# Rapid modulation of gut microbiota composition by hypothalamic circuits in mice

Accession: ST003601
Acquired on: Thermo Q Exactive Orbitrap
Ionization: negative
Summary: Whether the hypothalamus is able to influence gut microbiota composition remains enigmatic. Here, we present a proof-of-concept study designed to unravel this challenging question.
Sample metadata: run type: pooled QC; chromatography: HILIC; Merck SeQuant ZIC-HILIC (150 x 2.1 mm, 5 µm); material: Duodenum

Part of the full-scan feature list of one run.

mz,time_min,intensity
203.800,9.37,1.1e5
295.106,9.37,9.8e4
355.199,9.37,9.6e4
183.005,9.37,7.3e4
361.155,9.37,6.0e4
212.999,9.37,5.2e4
160.045,9.37,4.8e4
162.983,9.37,4.7e4
153.032,9.37,4.4e4
253.827,9.43,5.6e5
258.819,9.43,5.4e5
221.843,9.43,4.7e5
302.172,9.43,4.4e5
135.033,9.43,4.3e5
261.813,9.43,4.0e5
338.149,9.43,3.5e5
91.028,9.43,3.5e5
209.067,9.43,3.3e5
119.948,9.43,1.8e5
143.866,9.43,1.7e5
180.901,9.43,1.6e5
258.109,9.43,1.4e5
340.146,9.43,1.3e5
125.874,9.43,1.2e5
222.830,9.43,1.1e5
96.010,9.43,1.0e5
265.851,9.43,9.7e4
127.871,9.43,8.8e4
417.236,9.43,6.8e4
162.895,9.43,5.9e4
160.790,9.43,5.4e4
138.861,9.43,5.2e4
239.914,9.43,5.0e4
159.880,9.48,5.7e5
272.062,9.48,5.2e5
185.867,9.48,4.9e5
409.186,9.48,4.8e5
375.171,9.48,3.1e5
432.192,9.48,2.7e5
299.098,9.48,1.8e5
